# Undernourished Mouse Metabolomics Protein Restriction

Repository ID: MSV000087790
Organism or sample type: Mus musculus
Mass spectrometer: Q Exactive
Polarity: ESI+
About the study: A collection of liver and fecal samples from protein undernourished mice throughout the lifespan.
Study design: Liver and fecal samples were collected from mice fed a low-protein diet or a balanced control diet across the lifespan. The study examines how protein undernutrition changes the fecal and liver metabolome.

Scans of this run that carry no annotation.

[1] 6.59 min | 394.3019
377.2742 | 9.55
376.2726 | 3.96
301.1162 | 46.44
300.1039 | 47.92
299.1006 | 16.48
289.1159 | 20.48
288.1035 | 28.20
287.1003 | 13.10
207.0722 | 3.97
198.0538 | 6.66
197.0504 | 10.88
195.0713 | 31.71
183.0708 | 8.80
180.0428 | 36.06
179.0395 | 56.79
177.0601 | 16.42
168.0425 | 6.82
167.0391 | 14.01
165.0596 | 2.22
153.0594 | 15.14
150.0316 | 6.47
149.0644 | 3.36
149.0281 | 11.19
148.0522 | 4.44
147.0487 | 9.59
122.0356 | 2.58
121.0688 | 1.92
121.0324 | 5.89
119.0530 | 2.94
108.0559 | 5.24
107.0525 | 100.00
95.0520 | 4.75
93.0365 | 1.91
91.0571 | 1.99
79.0565 | 3.37
65.0407 | 2.14

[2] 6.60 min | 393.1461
393.1447 | 1.66
376.2709 | 2.53
299.1005 | 58.89
287.1001 | 38.04
205.0558 | 1.84
197.0506 | 15.93
179.0394 | 100.00
167.0391 | 21.73
151.0441 | 1.75
149.0280 | 15.92
147.0486 | 11.91
123.0477 | 1.69
121.0685 | 1.18
121.0323 | 7.53
119.0529 | 2.44
107.0525 | 20.12
95.0523 | 3.04
93.0362 | 1.31
79.0566 | 1.85
69.0357 | 1.68
68.9991 | 1.12
65.0407 | 2.05
55.0197 | 1.23

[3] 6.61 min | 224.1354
224.1351 | 100.00
200.9789 | 4.55
177.9622 | 2.97
167.9964 | 1.43
165.0598 | 34.08
159.9745 | 12.43
155.9795 | 5.60
141.9630 | 13.16
131.9785 | 4.77
121.0687 | 25.98
119.0530 | 6.27
113.9673 | 22.49
105.0479 | 2.69
103.0572 | 1.96
97.9715 | 6.48
96.9404 | 1.57
95.0521 | 5.22
93.0728 | 69.09
91.0571 | 19.53
90.9504 | 2.02
79.0567 | 20.92
77.0410 | 1.15
72.9394 | 4.35
60.0830 | 8.76
58.9270 | 0.96
58.0672 | 12.66
56.9442 | 3.81
53.0404 | 1.24

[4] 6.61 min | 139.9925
139.9922 | 5.03
116.9757 | 100.00
98.0637 | 5.55
83.0629 | 10.38
58.0672 | 18.90
57.9368 | 25.56

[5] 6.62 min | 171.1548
171.1546 | 92.92
153.8390 | 2.95
130.9224 | 2.75
89.0737 | 88.72
83.0882 | 30.15
72.0467 | 100.00
62.0882 | 2.51
55.0563 | 19.19
53.0058 | 2.25
52.0746 | 2.37

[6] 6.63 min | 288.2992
288.2988 | 44.58
270.2874 | 76.71
252.2778 | 3.68
240.2753 | 13.90
211.0438 | 3.34
172.8263 | 3.07
109.1045 | 9.95
97.1044 | 4.56
95.0884 | 18.46
93.1249 | 3.30
83.0880 | 11.44
81.0724 | 17.50
71.0878 | 3.45
70.0674 | 4.32
69.0721 | 10.61
67.0564 | 21.69
60.0465 | 100.00
57.0719 | 6.20
56.0516 | 3.85
55.0562 | 12.88

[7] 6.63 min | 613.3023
533.3395 | 4.53
516.3152 | 14.95
498.3033 | 39.50
480.2930 | 56.49
462.2813 | 100.00
337.2628 | 31.01
319.2519 | 21.00
241.2033 | 4.51
227.1869 | 6.73
227.1504 | 17.00
213.1707 | 10.19
211.1547 | 9.21
209.1387 | 23.96
208.0705 | 11.07
199.1543 | 14.42
185.1382 | 10.51
183.1230 | 7.90
173.1375 | 5.25
171.1226 | 8.09
159.1218 | 14.18
157.1059 | 12.59
147.1219 | 6.59
145.1055 | 10.75
143.0899 | 6.22
133.1053 | 9.00
131.0897 | 5.44
126.0259 | 77.98
119.0894 | 10.25
109.1046 | 6.17
107.0889 | 10.19
105.0732 | 10.13
95.0885 | 9.03
93.0729 | 7.23
81.0725 | 11.29
79.0566 | 6.00
55.0562 | 5.12

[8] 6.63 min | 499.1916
405.1074 | 16.80
393.1506 | 4.71
393.1076 | 7.57
362.0026 | 2.07
333.8652 | 2.13
327.3015 | 4.02
311.0646 | 41.21
299.1007 | 65.72
299.0646 | 14.39
287.0995 | 24.16
285.0845 | 2.82
213.0982 | 13.27
205.0565 | 4.08
197.0507 | 26.00
191.0414 | 2.86
179.0395 | 100.00
167.0389 | 12.20
152.9107 | 2.04
151.0448 | 2.34
149.0280 | 17.00
148.1941 | 2.29
147.0592 | 2.33
147.0487 | 7.59
123.0477 | 2.33
121.0322 | 10.83
109.1047 | 2.63
107.0524 | 10.50
95.0887 | 4.08
95.0524 | 2.15
93.0728 | 2.25
91.0571 | 2.88
81.0725 | 2.59
79.0568 | 3.65
67.0563 | 2.38
65.0408 | 2.65
57.0718 | 2.20

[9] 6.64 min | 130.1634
130.1632 | 100.00
113.9671 | 5.09
96.0120 | 1.88
89.9769 | 1.35
88.1148 | 44.60
87.0067 | 25.66
86.0990 | 1.69
84.0833 | 3.89
78.0011 | 8.28
74.0987 | 11.46
74.0259 | 7.18
65.9568 | 1.19
57.0720 | 9.64

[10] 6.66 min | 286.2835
286.2829 | 100.00
268.2716 | 16.87
263.9012 | 2.16
256.2712 | 28.56
250.2585 | 2.69
240.2760 | 7.82
235.9034 | 3.19
134.8596 | 2.00
125.9369 | 2.36
97.1040 | 3.33
95.0885 | 7.01
86.0629 | 4.28
85.1038 | 3.31
83.0880 | 3.87
81.0723 | 5.51
79.0567 | 2.60
71.0878 | 5.74
70.0673 | 2.05
69.0721 | 5.00
67.0565 | 4.63
62.0062 | 1.71
61.9846 | 1.86
60.0465 | 11.54
57.0719 | 9.81
56.0515 | 14.62
55.0561 | 7.76

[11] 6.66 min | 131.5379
116.9757 | 3.26
115.9679 | 11.16
97.0126 | 27.20
88.0070 | 63.38
87.0066 | 1.59
86.0991 | 100.00
79.0012 | 4.52
72.0829 | 1.78
69.0720 | 6.84
66.0207 | 1.30

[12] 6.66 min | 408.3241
391.2955 | 24.56
373.2843 | 100.00
355.2739 | 50.83
337.2625 | 18.38
314.0865 | 8.94
309.2667 | 61.77
231.7882 | 6.11
215.1868 | 11.14
213.1698 | 9.48
199.1559 | 6.72
188.1447 | 6.05
171.1213 | 7.89
159.1224 | 10.89
157.1062 | 6.52
149.1374 | 17.04
147.1210 | 10.66
145.1061 | 55.52
135.1215 | 7.24
133.1051 | 11.37
131.0892 | 5.69
121.1052 | 8.39
119.0892 | 13.49
118.0142 | 5.69
109.1047 | 9.08
107.0888 | 14.10
105.0731 | 7.18
95.0886 | 13.59
93.0727 | 8.37
85.0675 | 7.84
81.0724 | 10.80
69.0720 | 6.20
67.0565 | 10.38

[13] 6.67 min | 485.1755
485.1738 | 3.22
391.1293 | 100.00
379.1286 | 55.27
313.2852 | 4.10
297.0849 | 40.38
285.0841 | 30.40
273.0843 | 15.06
271.0683 | 22.89
259.0692 | 2.72
253.0564 | 13.09
251.0410 | 4.47
203.0400 | 2.95
195.0349 | 92.82
191.0402 | 6.02
183.0345 | 20.78
177.0237 | 96.24
165.0233 | 80.13
153.0225 | 10.43
149.0285 | 4.71
147.0486 | 6.47
141.0220 | 2.81
133.1047 | 3.52
121.0688 | 20.61
109.1049 | 2.60
109.0318 | 42.04
107.0892 | 3.47
107.0525 | 70.02
95.0883 | 4.29
95.0522 | 8.81
93.0728 | 5.91
81.0724 | 8.39
81.0361 | 11.21
79.0567 | 6.29
67.0564 | 3.47
55.0200 | 2.71
53.0404 | 3.40

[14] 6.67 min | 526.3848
448.0359 | 3.51
427.3665 | 4.55
409.3553 | 4.47
367.3463 | 15.25
341.3158 | 8.67
283.2511 | 3.97
255.2189 | 3.87
189.1337 | 11.82
183.9331 | 3.37
161.1374 | 7.41
149.1008 | 22.49
147.1212 | 9.94
145.1061 | 4.17
142.0308 | 100.00
137.1371 | 4.57
135.1209 | 9.88
133.1053 | 7.65
123.1207 | 6.02
121.1053 | 11.96
119.0894 | 5.00
109.1045 | 14.92
107.0889 | 10.53
105.0732 | 3.99
97.0680 | 3.67
95.0885 | 17.53
93.0729 | 7.95
91.0572 | 3.61
88.0420 | 6.90
83.0880 | 4.00
81.0724 | 17.74
79.0566 | 5.51
71.0877 | 5.81
69.0721 | 10.56
67.0563 | 8.15
57.0718 | 5.44
55.0561 | 4.61

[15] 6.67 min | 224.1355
224.1350 | 100.00
221.7667 | 1.37
200.9789 | 6.24
177.9618 | 2.66
165.0598 | 37.55
159.9738 | 15.59
156.9883 | 2.51
155.9796 | 6.73
141.9633 | 13.84
131.9782 | 5.07
121.0686 | 25.85
119.0530 | 8.50
114.9511 | 1.34
113.9673 | 24.69
105.0480 | 1.65
103.0574 | 2.57
97.9718 | 8.10
95.0519 | 3.98
93.0728 | 64.75
91.0571 | 17.24
79.0567 | 22.58
77.0408 | 2.62
73.0670 | 2.81
72.9395 | 3.31
60.0827 | 7.99
58.0672 | 13.50
56.9442 | 4.75
53.0406 | 1.44

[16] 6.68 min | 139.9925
116.9757 | 100.00
83.0630 | 10.32
70.0673 | 5.34
58.0672 | 29.10
57.9368 | 30.74
55.0311 | 5.55

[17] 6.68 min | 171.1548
171.1546 | 100.00
138.9841 | 3.05
100.1150 | 3.89
98.0632 | 2.71
89.0737 | 99.61
83.0882 | 28.08
72.0467 | 96.48
55.0563 | 20.06

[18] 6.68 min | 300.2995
287.0925 | 1.65
282.2879 | 100.00
264.2769 | 7.97
252.2768 | 11.95
242.9385 | 1.35
109.1046 | 4.05
107.0890 | 1.91
97.1041 | 3.02
96.0837 | 2.23
95.0885 | 9.74
95.0524 | 1.50
93.0728 | 3.48
83.0882 | 5.38
83.0517 | 1.81
82.0675 | 2.24
81.0725 | 6.62
79.0568 | 5.47
72.0467 | 2.26
71.0879 | 3.87
70.0676 | 1.64
69.0721 | 7.54
67.0564 | 10.10
60.0464 | 3.02
57.0719 | 6.96
56.0515 | 12.60
55.0562 | 8.87

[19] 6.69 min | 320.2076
320.2080 | 76.27
302.1945 | 10.38
176.0888 | 8.76
166.0998 | 6.62
165.0962 | 100.00
164.0885 | 32.64
137.1004 | 11.71
136.0925 | 11.15
131.1592 | 2.99
126.0240 | 3.20
121.0687 | 7.11
119.0891 | 3.50
117.9073 | 3.09
81.0722 | 2.79

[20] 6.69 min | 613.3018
516.3154 | 19.45
498.3032 | 43.70
480.2919 | 53.56
462.2814 | 100.00
337.2626 | 34.59
319.2518 | 22.67
227.1877 | 8.65
227.1506 | 13.61
223.1551 | 4.64
213.1704 | 10.92
211.1548 | 10.54
209.1390 | 22.81
208.0706 | 16.19
199.1543 | 11.90
185.1382 | 11.03
183.1227 | 9.47
171.1223 | 6.23
169.1065 | 6.26
159.1221 | 14.73
157.1060 | 12.72
145.1059 | 9.78
143.0902 | 7.67
135.1211 | 5.28
133.1053 | 9.65
131.0896 | 6.85
126.0259 | 65.19
121.1046 | 5.75
119.0896 | 9.84
109.1045 | 5.09
107.0888 | 8.98
105.0732 | 13.89
95.0885 | 11.26
93.0728 | 7.37
91.0570 | 5.01
81.0723 | 10.64
55.0561 | 5.16

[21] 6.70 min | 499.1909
405.1472 | 41.70
402.1082 | 4.02
393.1477 | 29.00
327.2999 | 9.77
311.1013 | 42.92
311.0649 | 8.87
299.1004 | 35.57
299.0667 | 6.73
297.1750 | 3.71
287.0998 | 10.21
267.0742 | 7.16
213.0983 | 6.47
209.0508 | 28.66
197.0507 | 8.50
191.0400 | 100.00
179.8329 | 3.18
179.0395 | 73.34
167.0393 | 10.33
149.0282 | 10.10
147.0489 | 4.15
135.0480 | 3.45
123.0476 | 9.20
121.0688 | 10.17
121.0321 | 5.38
119.0804 | 3.34
107.0525 | 32.37
98.9876 | 5.75
95.0883 | 3.61
95.0521 | 9.69
93.0728 | 4.02
93.0365 | 4.54
81.0723 | 5.34
79.0566 | 6.54
67.0565 | 8.31
65.0406 | 3.20
55.0562 | 2.92

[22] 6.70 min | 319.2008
319.2014 | 8.31
301.1885 | 25.51
283.1778 | 18.16
249.0745 | 5.81
226.8001 | 5.65
211.8019 | 5.41
203.1129 | 25.90
189.0974 | 15.03
173.0265 | 5.11
165.0963 | 100.00
163.1166 | 6.03
149.1008 | 11.07
137.1006 | 9.66
112.9428 | 5.11
109.1051 | 5.10
107.0893 | 8.90
97.1041 | 6.08
95.0883 | 5.77
93.0733 | 7.37
79.0567 | 6.16
60.0464 | 6.66
55.0562 | 11.11

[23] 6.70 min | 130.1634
130.1632 | 100.00
113.9673 | 8.69
112.9706 | 1.95
103.8811 | 1.49
96.0127 | 1.96
88.1149 | 50.59
88.0781 | 1.62
87.0068 | 43.02
86.0991 | 1.61
84.0833 | 2.73
84.0470 | 1.79
78.0011 | 8.87
74.0988 | 12.51
74.0260 | 6.93
64.0878 | 1.23
57.0720 | 9.10
51.9168 | 1.12

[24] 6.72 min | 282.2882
282.2878 | 100.00
264.2759 | 7.45
252.2763 | 11.27
135.1209 | 1.23
121.8537 | 0.85
121.1046 | 1.46
111.1198 | 0.86
109.1046 | 2.78
107.0890 | 2.37
97.1042 | 3.11
97.0678 | 1.62
96.0835 | 1.63
95.0885 | 8.23
93.0728 | 5.50
91.0570 | 0.95
86.0625 | 1.88
85.1037 | 1.46
84.0833 | 0.76
83.0881 | 7.82
83.0518 | 1.82
82.0678 | 6.15
81.0724 | 9.27
79.0567 | 5.76
72.0465 | 1.09
71.0878 | 3.25
70.0674 | 1.64
69.0721 | 11.79
68.0519 | 1.04
67.0564 | 13.04
60.0464 | 2.28
58.0308 | 2.07
57.0719 | 6.45
57.0356 | 1.28
56.0515 | 17.35
55.0562 | 13.45
53.0405 | 0.86

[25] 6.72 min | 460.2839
415.2239 | 7.56
281.1466 | 3.48
147.0697 | 1.41
135.0847 | 19.73
133.0690 | 1.49
129.0584 | 1.70
119.0893 | 100.00
111.0477 | 1.59
107.0889 | 12.76
91.0571 | 3.27
85.0310 | 1.80
83.0518 | 1.62
69.0357 | 4.33
57.0355 | 1.37

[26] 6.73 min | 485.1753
485.1747 | 4.93
391.1293 | 95.41
379.1288 | 49.15
379.0798 | 2.08
373.1179 | 2.94
365.1121 | 2.34
297.0850 | 40.04
289.0783 | 2.43
285.0844 | 25.76
273.0839 | 13.24
271.0683 | 20.20
259.0685 | 2.01
253.0572 | 15.77
251.0413 | 2.00
203.0403 | 3.29
195.0350 | 67.53
191.0396 | 3.73
183.0500 | 1.83
183.0347 | 12.16
177.0238 | 100.00
165.0234 | 70.31
153.0229 | 4.87
149.0279 | 4.10
147.0485 | 5.62
141.0234 | 1.41
121.0686 | 20.47
121.0321 | 1.58
109.0319 | 32.69
107.0525 | 66.94
95.0520 | 6.68
81.0726 | 1.24
81.0361 | 10.45
79.0566 | 3.93
77.0409 | 1.44
55.0199 | 1.92
53.0406 | 2.19

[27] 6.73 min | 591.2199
540.1401 | 2.93
485.1746 | 4.38
391.1292 | 100.00
379.1296 | 28.15
297.0843 | 37.89
289.0792 | 3.86
285.0844 | 20.02
273.0851 | 7.07
271.0681 | 19.02
253.0571 | 13.72
213.0974 | 18.26
212.0199 | 3.00
195.0350 | 71.14
191.0410 | 3.82
183.0342 | 12.02
177.0237 | 76.37
165.0234 | 45.97
153.0224 | 4.18
149.0278 | 3.43
121.1045 | 3.56
121.0686 | 19.20
109.0320 | 31.59
107.0526 | 35.40
95.0520 | 12.83
91.0572 | 4.79
81.0361 | 9.34
69.0721 | 3.15
55.0198 | 5.16
53.0404 | 2.49

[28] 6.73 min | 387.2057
387.2038 | 28.10
331.1406 | 100.00
275.0775 | 10.47
231.0859 | 3.93
227.0540 | 3.09
175.0210 | 94.82
147.1215 | 3.72
105.0731 | 6.46
105.0479 | 2.35
101.0628 | 6.54
98.9879 | 1.90
95.0522 | 2.97
93.0729 | 2.21
91.0569 | 2.92
86.9493 | 1.87
83.0518 | 21.34
71.0513 | 17.40
57.0719 | 17.14
55.0562 | 5.82

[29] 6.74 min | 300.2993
282.2878 | 100.00
264.2767 | 7.60
252.2762 | 10.89
211.2122 | 1.86
121.1051 | 2.40
109.1048 | 2.63
107.0893 | 2.06
97.1042 | 2.99
96.0837 | 1.44
95.0885 | 6.93
93.0728 | 4.44
91.0570 | 1.04
86.0627 | 1.44
85.1036 | 1.62
83.0881 | 6.06
83.0518 | 1.43
82.0676 | 3.57
81.0724 | 7.18
79.0567 | 4.95
72.0466 | 1.16
71.0878 | 3.02
70.0672 | 1.18
69.0721 | 8.31
68.0516 | 1.26
67.0564 | 9.92
60.0464 | 1.68
58.0307 | 1.53
57.0719 | 6.00
56.0515 | 13.88
55.0562 | 10.77

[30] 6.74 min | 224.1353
224.1350 | 100.00
200.9788 | 5.40
180.1601 | 1.32
177.9610 | 2.41
169.9154 | 1.26
165.0597 | 35.77
159.9743 | 12.65
156.9874 | 1.67
155.9794 | 5.36
141.9629 | 12.19
131.9785 | 4.83
121.0686 | 22.67
119.0527 | 5.58
114.9519 | 2.04
113.9673 | 24.56
111.0933 | 1.33
105.0480 | 2.64
103.0574 | 2.56
102.9523 | 1.65
97.9772 | 1.28
97.9719 | 6.79
96.9405 | 2.59
95.0520 | 4.17
93.0728 | 65.48
91.0571 | 15.36
79.0567 | 18.64
77.0410 | 1.79
73.0670 | 1.64
72.9393 | 4.93
64.0159 | 1.25
60.0828 | 8.64
58.0671 | 14.07
56.9588 | 1.00
56.9442 | 4.45
53.0404 | 1.99

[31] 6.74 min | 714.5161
707.7994 | 1.12
563.2607 | 1.11
434.0793 | 1.18
410.3993 | 1.18
300.2987 | 15.41
282.2879 | 100.00
272.7326 | 1.10
264.2761 | 6.30
252.2763 | 8.49
233.1594 | 1.23
211.2127 | 2.11
146.8187 | 1.14
135.1208 | 1.70
121.1047 | 1.55
119.0892 | 6.18
109.1046 | 2.40
107.0889 | 2.95
97.1042 | 3.08
96.0840 | 1.58
95.0888 | 6.55
93.0729 | 3.87
86.0627 | 2.02
85.1035 | 1.08
83.0881 | 3.96
83.0518 | 1.60
82.0675 | 1.81
81.0724 | 7.17
79.0567 | 4.92
71.0877 | 2.89
69.0721 | 5.57
67.0564 | 6.23
60.0466 | 1.41
58.0308 | 1.40
57.0719 | 3.58
56.0515 | 11.58
55.0562 | 7.28

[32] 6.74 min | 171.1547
171.1545 | 97.27
89.0737 | 86.87
83.0880 | 34.30
72.0467 | 100.00
67.8881 | 3.22
55.0562 | 23.46

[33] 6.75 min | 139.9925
116.9755 | 100.00
98.9639 | 6.38
83.0630 | 11.43
81.0751 | 4.83
70.0673 | 9.56
60.0498 | 4.44
58.0672 | 27.95
57.9368 | 32.59

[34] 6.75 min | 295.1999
295.1989 | 36.69
277.2248 | 31.64
277.1931 | 11.63
239.1343 | 20.70
221.1243 | 100.00
193.1289 | 24.69
179.1119 | 10.63
175.1176 | 26.37
165.0595 | 10.56
151.1157 | 10.30
147.1218 | 13.48
139.1159 | 15.86
137.0636 | 15.83
135.1211 | 12.56
133.1051 | 19.57
133.0686 | 28.27
121.1049 | 22.14
119.0894 | 12.43
109.1045 | 13.81
107.0889 | 11.00
105.0732 | 15.08
101.0265 | 60.64
99.0836 | 18.84
95.0881 | 19.84
93.0727 | 13.39
85.0310 | 86.43
83.0879 | 26.86
81.0724 | 14.37
79.0566 | 18.14
73.0307 | 17.54
71.0875 | 11.26
69.0721 | 10.80
67.0565 | 21.62
57.0719 | 77.98
55.0562 | 17.38
55.0197 | 19.17

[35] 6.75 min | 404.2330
387.2042 | 92.53
331.1407 | 92.68
275.0763 | 12.08
231.0853 | 9.10
229.8332 | 3.81
175.0209 | 100.00
159.0264 | 3.64
121.0680 | 4.07
105.0734 | 12.00
101.0628 | 11.46
93.0731 | 4.73
91.0570 | 4.84
83.0516 | 20.59
71.0511 | 20.43
67.0564 | 4.30
57.0719 | 23.62
57.0357 | 3.51
55.0562 | 5.33

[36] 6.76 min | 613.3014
533.3422 | 5.40
516.3163 | 21.70
498.3034 | 48.12
480.2933 | 62.70
462.2817 | 100.00
337.2628 | 38.13
319.2527 | 17.98
241.2027 | 5.68
227.1866 | 7.15
227.1505 | 18.68
213.1698 | 12.26
211.1548 | 8.52
209.1389 | 22.88
208.0698 | 17.65
199.1543 | 13.38
185.1384 | 10.70
183.1230 | 5.89
171.1219 | 10.85
159.1219 | 10.02
157.1062 | 13.55
147.1218 | 9.46
145.1056 | 8.59
143.0903 | 7.10
135.1207 | 5.57
133.1054 | 9.44
126.0260 | 72.41
121.1051 | 7.06
119.0896 | 10.69
107.0891 | 13.13
105.0732 | 8.58
95.0885 | 10.96
93.0727 | 6.95
91.0570 | 5.91
85.0675 | 4.88
81.0724 | 10.08
79.0567 | 6.60

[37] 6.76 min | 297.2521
297.2513 | 10.47
279.2404 | 100.00
261.2291 | 29.76
197.1224 | 6.15
163.1534 | 7.35
161.1376 | 5.88
149.1374 | 5.66
147.1213 | 19.41
137.1372 | 6.64
135.1209 | 14.61
133.0686 | 12.48
131.0891 | 7.68
123.1207 | 15.11
121.1050 | 18.80
109.1045 | 32.03
107.0887 | 18.63
105.0733 | 12.50
99.0836 | 40.26
97.1043 | 14.42
97.0679 | 5.68
95.0885 | 50.24
93.0726 | 16.05
91.0571 | 13.56
85.1038 | 4.91
85.0675 | 5.29
83.0881 | 22.51
81.0724 | 55.71
79.0567 | 24.84
74.0438 | 5.91
71.0879 | 48.27
70.9309 | 4.78
69.0720 | 24.52
67.0565 | 43.19
57.0719 | 7.90
57.0355 | 8.45
55.0562 | 21.70

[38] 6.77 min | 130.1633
130.1632 | 100.00
113.9675 | 6.77
96.0122 | 2.10
88.1148 | 46.51
87.0068 | 39.84
86.0991 | 1.47
85.0310 | 1.08
84.0834 | 2.60
78.0013 | 7.23
74.0987 | 10.64
74.0259 | 8.06
57.0719 | 9.81
57.0099 | 1.12

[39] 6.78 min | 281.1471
147.0698 | 8.76
135.0847 | 100.00
121.1052 | 5.72
119.0892 | 11.46
119.0639 | 5.52
111.0478 | 11.07
107.0889 | 80.42
105.0734 | 8.42
95.0885 | 8.22
91.0570 | 13.40
91.0417 | 6.99
87.0469 | 5.80
85.0309 | 11.87
83.0516 | 15.80
80.9110 | 4.17
79.0568 | 5.22
71.0512 | 5.66
69.0357 | 56.93
67.0564 | 5.31
61.0305 | 14.49
57.0354 | 15.62
55.0563 | 8.18

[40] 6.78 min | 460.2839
415.2234 | 8.92
281.1469 | 4.36
147.0702 | 1.32
135.0847 | 21.03
133.0691 | 1.82
129.0585 | 1.99
119.0893 | 100.00
111.0474 | 1.67
107.0889 | 12.67
105.0733 | 1.07
91.0570 | 2.93
85.0311 | 1.65
83.0518 | 1.82
69.0357 | 4.68
